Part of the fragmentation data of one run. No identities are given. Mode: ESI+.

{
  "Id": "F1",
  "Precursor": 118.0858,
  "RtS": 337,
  "peaks": [[118.086,100],[100.109,5]]
}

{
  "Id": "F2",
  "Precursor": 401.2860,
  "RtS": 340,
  "peaks": [[358.011,100],[369.141,96],[255.983,76],[346.992,76],[195.001,72],[399.291,72],[229.931,70],[383.261,63],[115.959,59],[126.061,59],[367.008,59],[378.998,57],[399.237,57],[192.997,54]]
}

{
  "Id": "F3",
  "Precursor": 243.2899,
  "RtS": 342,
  "peaks": [[85.103,100],[99.116,31],[215.027,25],[220.904,25],[226.834,25],[130.969,24]]
}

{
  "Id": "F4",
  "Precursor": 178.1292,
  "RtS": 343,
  "peaks": [[119.050,100],[120.056,20],[139.963,20],[143.089,18],[123.089,17],[133.100,16]]
}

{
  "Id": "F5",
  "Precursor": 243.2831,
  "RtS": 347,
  "peaks": [[85.102,100],[233.150,35],[86.109,32],[129.957,32],[197.087,28],[198.071,25],[182.889,18],[156.186,16]]
}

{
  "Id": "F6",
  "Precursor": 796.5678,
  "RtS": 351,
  "peaks": [[573.388,100],[729.989,87],[753.041,82],[286.926,77],[648.007,77],[789.412,69],[712.947,67],[126.947,64],[370.954,62],[669.964,62],[753.113,62],[757.748,62],[507.015,59],[729.934,59]]
}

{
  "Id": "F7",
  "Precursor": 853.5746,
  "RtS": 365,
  "peaks": [[307.251,100],[813.032,91],[349.000,66],[849.454,63],[101.097,60],[535.021,60],[614.153,60],[794.043,60],[247.060,57],[466.887,57],[777.329,57],[309.840,54],[371.017,54],[468.074,54]]
}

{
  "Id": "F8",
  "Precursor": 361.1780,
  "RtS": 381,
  "peaks": [[361.179,100],[300.039,13],[275.052,10],[337.378,9],[261.163,8],[314.781,8],[327.061,7],[249.105,6],[269.239,6],[151.074,6],[299.195,6],[271.813,6],[342.283,5]]
}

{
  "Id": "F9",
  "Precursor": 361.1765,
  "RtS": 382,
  "peaks": [[361.174,100],[266.931,9],[359.225,8],[291.003,5],[220.058,5],[315.857,5],[296.141,4],[133.048,4],[201.118,4],[252.233,4],[300.209,4],[359.362,4],[357.225,4],[228.983,3]]
}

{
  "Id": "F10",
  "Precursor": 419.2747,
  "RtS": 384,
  "peaks": [[419.272,100],[253.214,12],[219.878,10],[195.100,9],[417.696,8],[248.871,8],[127.139,7],[366.988,7],[367.259,7],[329.828,6],[258.109,6],[337.269,6],[414.110,6],[230.010,6]]
}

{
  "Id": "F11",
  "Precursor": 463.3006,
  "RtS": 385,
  "peaks": [[463.306,100],[134.041,12],[442.002,9],[118.049,9],[460.396,8],[157.074,8],[363.082,8],[382.191,7],[215.992,6],[393.208,5],[164.935,5],[356.831,5],[440.982,5],[383.219,4]]
}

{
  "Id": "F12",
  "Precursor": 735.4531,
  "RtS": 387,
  "peaks": [[735.449,100],[689.454,19],[539.216,11],[618.957,9],[299.143,9],[535.228,9],[155.015,8],[241.969,8],[147.080,8],[205.191,8],[690.436,8],[87.043,8],[221.021,8],[432.420,7]]
}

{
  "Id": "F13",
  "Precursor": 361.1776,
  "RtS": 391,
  "peaks": [[361.177,100],[339.368,5],[171.138,4],[222.013,4],[159.037,4],[138.906,3],[171.034,3],[359.255,2]]
}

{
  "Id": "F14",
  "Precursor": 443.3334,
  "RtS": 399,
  "peaks": [[443.328,100],[440.535,14],[438.062,12],[379.267,10],[121.053,10],[425.048,10],[181.005,9],[407.104,8],[425.294,7],[385.771,6],[424.219,6]]
}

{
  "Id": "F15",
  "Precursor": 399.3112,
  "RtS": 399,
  "peaks": [[399.306,100],[99.119,14],[175.986,11],[285.181,11],[331.297,10],[397.323,9],[161.084,8],[374.911,8],[397.179,8],[308.073,8],[87.043,7],[397.249,7],[145.905,6],[367.100,6]]
}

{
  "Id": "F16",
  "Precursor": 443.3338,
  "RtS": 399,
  "peaks": [[443.335,100],[441.167,11],[135.077,11],[365.117,10],[229.200,9],[322.906,9],[426.337,9],[305.887,8],[312.786,8],[311.255,7],[315.146,7],[423.119,7],[123.110,6],[261.067,6]]
}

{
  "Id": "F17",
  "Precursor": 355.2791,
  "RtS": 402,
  "peaks": [[355.283,100],[331.308,53],[349.309,13],[313.283,12],[303.185,11],[333.298,10],[253.015,10],[131.088,9],[353.259,8],[302.250,8],[164.112,8],[326.851,8],[121.058,8],[185.087,7]]
}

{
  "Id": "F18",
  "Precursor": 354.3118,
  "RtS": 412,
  "peaks": [[331.300,100],[332.305,49],[147.081,43],[86.106,40],[146.043,40],[75.030,36],[295.281,32],[195.124,31],[118.075,29],[93.037,28],[119.086,27],[331.269,27],[230.143,26],[139.024,24]]
}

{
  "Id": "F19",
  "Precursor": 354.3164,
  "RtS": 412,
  "peaks": [[331.303,100],[117.073,34],[186.887,28],[349.311,22],[295.277,21],[310.347,20],[95.014,18],[99.064,17],[175.076,17],[80.017,16],[315.306,16],[131.086,15],[165.095,14],[197.055,14]]
}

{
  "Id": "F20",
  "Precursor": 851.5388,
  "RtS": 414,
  "peaks": [[851.542,100],[87.044,28],[848.581,18],[847.579,13],[633.112,12],[90.977,10],[808.010,9],[175.130,8],[807.927,8],[258.103,7],[335.206,7],[590.346,7],[632.744,7],[664.813,7]]
}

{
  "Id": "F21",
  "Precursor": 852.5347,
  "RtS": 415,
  "peaks": [[852.535,100],[87.044,29],[805.527,28],[848.602,22],[744.540,19],[146.091,15],[145.085,15],[486.353,14],[849.569,14],[163.009,13],[608.040,13],[520.154,12],[606.025,12],[806.901,12]]
}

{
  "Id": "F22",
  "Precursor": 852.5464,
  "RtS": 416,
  "peaks": [[852.537,100],[806.525,28],[683.577,17],[612.855,17],[227.096,14],[397.955,13],[720.113,13],[475.234,12],[785.374,11],[142.045,11],[437.220,10],[328.935,10],[183.067,9],[691.409,9]]
}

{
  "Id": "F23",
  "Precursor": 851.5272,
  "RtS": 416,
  "peaks": [[851.531,100],[805.557,21],[847.580,12],[206.933,11],[395.922,9],[183.232,9],[87.042,9],[805.490,7],[837.789,7],[447.258,7],[296.119,6],[524.472,6],[694.922,6],[705.437,6]]
}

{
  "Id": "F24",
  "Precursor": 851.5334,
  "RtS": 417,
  "peaks": [[851.537,100],[847.596,20],[682.113,9],[848.558,9],[539.260,9],[261.161,8],[431.715,8],[563.506,7],[371.926,7],[848.615,7],[233.173,7],[689.433,7],[788.175,7],[747.087,6]]
}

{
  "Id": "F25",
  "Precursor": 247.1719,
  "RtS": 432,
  "peaks": [[124.087,100],[165.111,23],[125.089,23],[212.158,13],[230.140,7],[206.141,7],[149.080,7],[216.091,5],[148.083,5],[126.163,5]]
}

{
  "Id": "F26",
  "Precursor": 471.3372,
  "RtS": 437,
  "peaks": [[140.024,100],[468.555,89],[469.315,86],[367.302,81],[166.943,78],[425.343,73],[409.775,70],[423.370,68],[123.893,62],[262.155,57],[469.271,54],[228.080,51],[469.205,46]]
}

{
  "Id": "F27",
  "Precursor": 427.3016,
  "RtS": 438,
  "peaks": [[427.300,100],[184.890,12],[425.302,11],[364.166,7],[368.695,6],[367.367,5]]
}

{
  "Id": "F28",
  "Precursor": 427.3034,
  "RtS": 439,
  "peaks": [[427.303,100],[405.316,9],[165.084,6],[233.172,6],[380.316,6],[85.064,6],[123.041,5],[190.903,5],[337.206,5],[425.480,5],[284.811,4],[384.017,4]]
}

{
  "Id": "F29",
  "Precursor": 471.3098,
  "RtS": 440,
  "peaks": [[135.094,100],[374.116,92],[375.995,89],[162.909,87],[232.080,74],[264.278,71],[457.312,71],[95.085,63],[249.098,47],[282.810,42]]
}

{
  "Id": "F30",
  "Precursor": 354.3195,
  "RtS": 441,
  "peaks": [[331.302,100],[77.006,30],[95.017,28],[354.324,26],[313.292,23],[131.088,22],[147.082,15],[332.301,14],[314.283,13],[156.062,12],[118.088,8],[182.083,8],[224.894,8],[107.050,8]]
}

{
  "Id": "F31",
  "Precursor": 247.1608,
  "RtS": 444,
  "peaks": [[124.086,100],[189.113,12],[165.114,5],[221.130,4],[125.091,3]]
}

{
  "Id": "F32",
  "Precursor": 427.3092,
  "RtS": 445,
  "peaks": [[425.390,100],[347.275,71]]
}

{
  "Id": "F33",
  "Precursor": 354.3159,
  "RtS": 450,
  "peaks": [[331.302,100],[354.318,45],[332.303,20],[95.016,18],[131.088,16],[107.054,13],[313.300,13],[132.095,11],[79.020,9],[94.996,9],[117.077,8],[77.005,7],[101.051,7],[143.088,7]]
}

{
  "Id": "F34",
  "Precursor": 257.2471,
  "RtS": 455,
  "peaks": [[257.250,100],[85.103,20],[117.090,14],[121.101,12],[88.074,10],[135.119,10],[239.149,9],[150.140,9],[178.152,9],[97.061,8],[91.113,7],[111.114,7],[113.136,7],[187.920,7]]
}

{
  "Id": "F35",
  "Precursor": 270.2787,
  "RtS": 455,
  "peaks": [[270.279,100],[86.688,8]]
}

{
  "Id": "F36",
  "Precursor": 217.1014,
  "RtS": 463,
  "peaks": [[217.104,100],[174.975,10],[171.094,9],[174.098,8],[167.863,6]]
}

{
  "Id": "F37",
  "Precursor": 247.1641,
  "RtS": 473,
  "peaks": [[124.085,100],[188.089,13],[148.086,11],[221.148,9],[189.107,5]]
}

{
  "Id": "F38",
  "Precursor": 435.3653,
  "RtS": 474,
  "peaks": [[98.984,100],[169.199,8],[267.166,7],[433.305,7],[261.117,6],[373.008,6],[411.292,6],[210.996,5],[139.047,4],[180.976,4],[194.995,4],[365.109,4],[116.995,4],[275.164,4]]
}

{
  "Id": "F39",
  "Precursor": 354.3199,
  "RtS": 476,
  "peaks": [[331.304,100],[313.290,34],[147.081,31],[77.007,29],[332.312,17],[349.310,16],[118.077,13],[210.098,12],[121.070,12],[289.254,11],[99.061,9],[107.049,9],[114.090,9],[75.028,9]]
}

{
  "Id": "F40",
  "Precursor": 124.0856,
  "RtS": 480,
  "peaks": [[124.086,100],[83.062,11],[90.945,6],[95.087,4]]
}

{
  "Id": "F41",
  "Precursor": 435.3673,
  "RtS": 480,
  "peaks": [[98.984,100],[198.995,12],[433.292,10],[116.993,9],[267.138,7],[416.405,7],[410.268,6],[197.007,4],[267.177,4]]
}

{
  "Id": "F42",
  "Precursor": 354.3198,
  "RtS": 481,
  "peaks": [[331.303,100],[354.318,50],[117.074,28],[313.289,18],[332.303,17],[159.122,17],[99.062,16],[131.089,13],[332.329,12],[343.291,9],[183.162,9],[121.064,8],[349.318,7],[331.807,7]]
}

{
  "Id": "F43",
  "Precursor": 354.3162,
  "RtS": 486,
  "peaks": [[331.304,100],[314.290,21],[313.298,20],[117.075,17],[332.301,16],[296.284,15],[145.100,14],[95.018,12],[313.144,11],[111.122,10],[301.891,10],[184.071,9],[79.024,9],[93.041,9]]
}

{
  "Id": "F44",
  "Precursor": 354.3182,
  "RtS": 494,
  "peaks": [[331.305,100],[354.320,53],[131.088,23],[313.293,20],[332.292,15],[75.025,15],[167.112,9],[113.080,9],[117.072,8],[199.008,8],[225.197,8],[314.303,8],[261.189,8],[291.836,8]]
}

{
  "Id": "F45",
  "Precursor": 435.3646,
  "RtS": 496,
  "peaks": [[98.984,100],[433.294,26],[116.995,19],[267.172,14],[198.995,7],[215.983,6],[195.045,6],[333.805,6],[197.014,6],[433.159,5],[179.001,4],[212.999,4],[345.088,4],[229.001,4]]
}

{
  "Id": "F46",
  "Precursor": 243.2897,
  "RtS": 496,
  "peaks": [[243.290,100],[85.101,85],[240.939,22],[114.118,17],[185.076,16],[241.085,16]]
}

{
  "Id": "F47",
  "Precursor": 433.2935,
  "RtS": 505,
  "peaks": [[98.984,100],[116.991,21],[194.992,16],[127.144,10],[197.010,9],[135.011,9],[138.073,9],[211.168,8],[155.039,8],[196.977,8],[213.008,8],[217.190,8],[235.129,8],[167.033,7]]
}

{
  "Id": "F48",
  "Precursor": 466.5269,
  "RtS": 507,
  "peaks": [[274.124,100],[85.103,82],[102.067,77],[455.080,77],[171.086,74],[343.134,67],[291.202,64],[464.254,64],[227.199,62],[224.109,59],[432.308,56],[225.038,49],[402.754,49],[421.217,49]]
}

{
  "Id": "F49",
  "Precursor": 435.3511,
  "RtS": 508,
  "peaks": [[98.984,100],[433.308,13],[435.353,8],[116.994,8],[229.000,7],[233.012,5],[99.044,5],[388.806,5],[179.009,5],[194.125,5],[264.837,4],[313.174,4],[198.014,4],[374.806,4]]
}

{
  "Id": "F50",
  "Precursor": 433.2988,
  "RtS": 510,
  "peaks": [[98.984,100],[198.997,11],[213.006,9],[197.015,8],[267.174,7],[85.101,5],[281.110,5],[100.885,4],[210.996,4],[213.085,4],[214.985,4],[181.983,4],[207.103,4],[274.072,4]]
}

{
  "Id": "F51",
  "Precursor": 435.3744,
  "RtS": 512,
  "peaks": [[98.985,100],[281.100,13],[230.004,11],[213.007,11],[211.989,9],[154.940,7],[248.025,7],[267.167,7],[433.376,7],[214.009,7],[99.117,6],[267.090,6],[85.100,6],[216.997,6]]
}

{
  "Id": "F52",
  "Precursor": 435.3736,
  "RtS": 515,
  "peaks": [[98.984,100],[433.296,14],[116.998,12],[178.994,10],[267.169,9],[281.105,7],[198.986,6],[214.994,5],[247.011,5],[163.109,5],[85.100,5],[180.977,4],[271.100,4],[283.079,4]]
}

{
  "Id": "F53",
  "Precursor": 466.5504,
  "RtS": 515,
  "peaks": [[417.201,100],[422.310,100],[138.056,84],[172.070,84],[425.042,76],[269.007,68],[355.072,66],[373.102,66],[464.411,66],[134.083,63],[408.245,61],[451.322,58],[161.057,50],[247.234,50]]
}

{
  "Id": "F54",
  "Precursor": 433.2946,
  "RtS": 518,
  "peaks": [[98.984,100],[433.299,22],[194.992,13],[230.998,10],[198.021,9],[180.980,9],[198.991,8],[213.008,8],[214.986,7],[232.131,7],[116.998,6],[197.006,6],[167.065,5],[210.993,5]]
}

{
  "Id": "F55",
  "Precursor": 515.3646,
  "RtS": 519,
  "peaks": [[513.507,100],[512.498,96],[98.983,85],[292.129,80],[513.825,63],[190.898,59],[513.453,59],[283.239,57],[256.261,54],[262.827,54],[147.063,52],[157.122,52],[233.185,50],[513.342,50]]
}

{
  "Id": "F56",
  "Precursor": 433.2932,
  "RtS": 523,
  "peaks": [[98.984,100],[433.297,22],[267.171,17],[210.994,13],[116.994,9],[230.008,8],[229.000,7],[135.086,7],[197.007,6],[232.982,6],[247.002,6],[247.191,6],[198.991,5],[268.182,5]]
}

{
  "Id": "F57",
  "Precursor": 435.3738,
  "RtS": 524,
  "peaks": [[98.984,100],[433.298,25],[179.001,8],[116.994,5],[213.009,5],[433.362,5],[435.378,5],[157.124,4],[162.974,4],[195.002,4],[89.056,4],[266.253,4],[118.088,3],[283.099,3]]
}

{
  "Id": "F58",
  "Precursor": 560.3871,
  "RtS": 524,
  "peaks": [[124.089,100],[560.383,100],[190.902,52],[127.035,51],[87.043,46],[145.083,40],[179.097,40],[119.086,38],[253.895,38],[515.326,38],[372.244,35],[115.074,32],[497.433,28],[459.284,26]]
}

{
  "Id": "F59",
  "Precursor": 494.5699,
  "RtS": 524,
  "peaks": [[494.566,100],[137.012,10],[285.215,10],[315.187,9],[438.062,9],[87.043,8],[140.956,8],[151.145,8],[239.227,8],[271.334,8],[155.008,6],[285.291,6],[381.163,6],[492.518,6]]
}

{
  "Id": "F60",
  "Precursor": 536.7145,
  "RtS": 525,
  "peaks": [[282.278,100],[175.135,48],[117.090,37],[283.279,36],[233.174,26],[447.294,16],[534.203,13],[285.009,13],[533.358,13],[371.115,12],[186.118,12],[364.156,11],[398.291,11],[334.169,11]]
}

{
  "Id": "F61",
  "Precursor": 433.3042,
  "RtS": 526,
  "peaks": [[98.984,100],[213.005,10],[198.991,8],[267.172,7],[413.089,7],[281.115,6],[232.999,5],[214.010,5],[285.188,4],[116.998,4],[179.069,4],[197.970,4],[413.061,4],[153.054,4]]
}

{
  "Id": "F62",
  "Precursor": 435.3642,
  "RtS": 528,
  "peaks": [[98.984,100],[433.304,20],[197.009,13],[116.995,12],[267.168,12],[376.309,7],[185.146,7],[229.012,6],[164.990,5],[194.992,5],[210.991,5],[377.288,5],[198.990,5],[375.367,5]]
}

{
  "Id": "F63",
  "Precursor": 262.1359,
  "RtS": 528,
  "peaks": [[245.160,100],[132.043,89],[262.139,72],[129.068,47]]
}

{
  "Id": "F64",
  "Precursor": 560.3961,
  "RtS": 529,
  "peaks": [[515.332,100],[517.319,62],[87.042,52],[360.846,48],[458.289,46],[123.116,45],[178.127,45],[282.289,42],[222.969,40],[558.401,40],[112.117,37],[213.879,37],[296.717,37],[331.124,37]]
}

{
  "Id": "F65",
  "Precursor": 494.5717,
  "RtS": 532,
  "peaks": [[494.566,100],[98.982,13],[241.099,11],[155.016,10],[492.839,9],[267.168,9],[276.955,9],[354.994,9],[240.276,9],[99.077,8],[153.128,8],[179.064,8],[493.058,8],[415.206,8]]
}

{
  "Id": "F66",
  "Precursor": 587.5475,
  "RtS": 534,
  "peaks": [[587.549,100],[586.043,42],[558.020,24],[559.025,9],[584.265,8],[585.437,7],[190.904,7],[584.394,7],[585.374,6],[585.741,6],[171.062,6],[87.041,5],[233.176,5],[248.246,5]]
}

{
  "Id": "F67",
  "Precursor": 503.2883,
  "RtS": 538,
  "peaks": [[503.285,100],[501.353,18],[457.261,12],[169.082,12],[321.175,10],[205.136,9],[293.172,9],[429.280,9],[171.016,8],[501.312,8],[241.138,8],[334.168,7],[378.181,7],[412.288,6]]
}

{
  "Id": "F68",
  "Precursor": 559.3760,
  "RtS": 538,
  "peaks": [[559.379,100],[186.128,27],[175.127,25],[117.088,19],[87.045,12],[105.073,12],[515.327,12],[213.210,11],[273.175,11],[255.163,11],[187.151,9],[177.112,9],[283.157,9],[233.175,8]]
}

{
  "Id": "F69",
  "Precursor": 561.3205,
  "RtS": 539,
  "peaks": [[310.312,100],[282.279,84],[561.322,19],[309.325,17],[559.379,16],[299.304,15],[281.297,12],[327.336,11],[283.282,5],[81.030,4],[310.271,4],[244.169,3],[249.256,3],[184.888,3]]
}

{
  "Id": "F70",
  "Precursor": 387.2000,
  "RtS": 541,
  "peaks": [[387.201,100],[385.257,24],[341.197,14],[241.103,10],[97.062,9],[371.239,8],[212.177,8],[267.228,7],[98.105,7],[131.084,6],[259.111,6],[297.299,5],[385.209,5],[385.307,5]]
}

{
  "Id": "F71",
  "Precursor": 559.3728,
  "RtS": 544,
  "peaks": [[87.044,100],[123.078,73],[557.411,73],[123.043,71],[557.360,65],[99.071,60],[133.085,58],[422.424,56],[352.431,54],[457.278,54],[457.067,52],[512.366,52],[541.415,50],[145.082,48]]
}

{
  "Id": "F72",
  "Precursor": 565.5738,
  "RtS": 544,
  "peaks": [[282.279,100],[310.311,97],[565.568,75],[327.336,21],[299.304,19],[283.282,18],[309.327,16],[311.314,13],[281.297,11],[328.339,5],[300.309,4],[284.286,3],[312.321,2]]
}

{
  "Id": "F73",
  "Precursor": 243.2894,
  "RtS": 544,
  "peaks": [[243.289,100],[85.101,55],[202.062,24],[142.155,20],[186.227,17],[203.874,13],[84.942,11]]
}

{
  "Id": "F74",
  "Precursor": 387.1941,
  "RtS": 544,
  "peaks": [[387.197,100],[385.260,23],[191.999,12],[275.132,8],[227.045,8],[340.869,8],[110.105,7],[223.057,7],[277.177,7],[343.206,6],[243.107,5],[257.224,5],[283.258,5],[341.192,5]]
}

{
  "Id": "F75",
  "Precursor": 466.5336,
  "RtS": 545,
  "peaks": [[466.539,100],[111.121,15],[205.110,10],[223.066,8],[223.095,7],[284.806,7],[178.097,6],[421.344,6],[450.203,5],[385.303,5]]
}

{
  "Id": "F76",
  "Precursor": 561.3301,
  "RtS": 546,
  "peaks": [[310.311,100],[282.280,85],[559.378,26],[309.327,14],[281.295,13],[299.307,9],[327.333,6],[311.310,5],[559.519,4],[113.139,4],[81.030,4],[115.074,3],[181.879,3],[309.271,3]]
}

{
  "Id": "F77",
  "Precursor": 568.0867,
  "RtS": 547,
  "peaks": [[565.567,100],[282.279,80],[310.311,68],[566.570,46],[299.304,22],[283.283,16],[281.294,15],[309.326,14],[327.336,13],[311.313,12],[328.344,5],[175.130,4],[300.312,3],[312.316,2]]
}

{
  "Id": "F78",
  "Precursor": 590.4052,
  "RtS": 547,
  "peaks": [[587.551,100],[588.553,38],[590.406,20],[310.311,16],[327.340,6],[588.390,6],[371.841,5],[587.318,5],[247.825,5],[498.300,4],[587.419,4],[101.097,4],[485.335,4],[588.459,4]]
}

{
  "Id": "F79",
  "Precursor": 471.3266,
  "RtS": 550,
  "peaks": [[471.322,100],[469.311,18],[213.049,11],[156.063,8],[469.349,8],[468.536,7],[282.271,7],[434.822,7],[86.098,7],[117.088,6],[466.881,6],[308.128,6],[428.272,6],[226.871,6]]
}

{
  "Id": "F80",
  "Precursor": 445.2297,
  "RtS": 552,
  "peaks": [[443.300,100],[399.240,40],[168.079,38],[149.020,31],[443.695,31],[410.273,29],[107.968,27],[443.249,26],[359.036,25],[136.048,24],[430.090,22],[85.101,20],[117.087,19],[162.906,18]]
}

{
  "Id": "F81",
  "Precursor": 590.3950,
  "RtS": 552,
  "peaks": [[587.545,100],[588.560,35],[310.313,35],[590.397,23],[379.338,6],[255.152,6],[290.956,6],[420.132,5],[181.106,5],[233.170,5],[336.255,5],[195.152,5],[247.172,5],[363.919,5]]
}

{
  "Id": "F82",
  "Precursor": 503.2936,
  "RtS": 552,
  "peaks": [[457.281,100],[300.971,61],[501.353,58],[243.289,48],[459.797,42],[87.044,38],[97.063,38],[500.523,36],[410.108,35],[137.136,32],[196.002,32],[227.072,29],[365.228,29],[488.343,24]]
}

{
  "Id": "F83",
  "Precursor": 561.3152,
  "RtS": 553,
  "peaks": [[310.312,100],[559.381,96],[282.278,96],[327.341,21],[559.514,20],[309.325,18],[124.087,15],[281.294,13],[559.323,7],[306.204,6],[145.087,6],[242.887,6],[515.330,6],[311.308,5]]
}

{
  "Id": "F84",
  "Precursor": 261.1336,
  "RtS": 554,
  "peaks": [[261.131,100],[217.157,10],[122.084,9],[235.079,9],[244.107,8],[206.113,7],[232.074,6],[259.118,5],[259.265,5]]
}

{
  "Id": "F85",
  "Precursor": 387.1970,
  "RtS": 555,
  "peaks": [[387.197,100],[385.253,24],[341.196,23],[342.198,15],[385.283,11],[339.273,10],[318.129,8],[93.071,8],[80.948,7],[385.328,7],[296.180,6],[382.695,5],[205.193,5],[190.906,4]]
}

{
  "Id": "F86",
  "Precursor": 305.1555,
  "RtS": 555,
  "peaks": [[305.157,100],[247.130,11],[179.948,10],[120.056,10],[124.091,8],[212.238,6],[241.129,5]]
}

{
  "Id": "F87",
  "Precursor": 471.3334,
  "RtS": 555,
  "peaks": [[471.333,100],[469.213,12],[117.091,10],[430.984,8],[83.086,7],[469.553,7],[272.973,6],[101.069,6],[409.175,5],[417.373,5],[469.356,5]]
}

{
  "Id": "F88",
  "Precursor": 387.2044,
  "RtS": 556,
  "peaks": [[385.251,100],[283.054,62],[385.294,61],[341.187,59],[283.151,55],[137.112,45],[328.075,41],[168.075,39],[363.352,35],[339.337,33],[163.075,32],[261.040,32],[223.053,30],[321.313,30]]
}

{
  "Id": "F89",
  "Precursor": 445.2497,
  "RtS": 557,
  "peaks": [[443.300,100],[443.337,91],[399.233,52],[443.129,35],[107.965,28],[209.014,28],[135.077,24],[397.175,23],[186.146,20],[299.138,19],[345.082,19],[353.228,18]]
}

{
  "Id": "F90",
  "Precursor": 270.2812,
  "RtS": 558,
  "peaks": [[270.279,100],[183.122,14],[83.086,11],[235.152,10],[127.070,8],[189.112,8],[203.055,8],[141.159,7],[251.202,6]]
}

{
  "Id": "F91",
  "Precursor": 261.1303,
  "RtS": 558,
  "peaks": [[261.129,100],[220.095,9],[246.054,5]]
}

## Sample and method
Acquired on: maXis
Study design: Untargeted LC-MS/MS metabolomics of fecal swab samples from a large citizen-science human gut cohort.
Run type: blank
Data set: AmericanGut3K dataset
MassIVE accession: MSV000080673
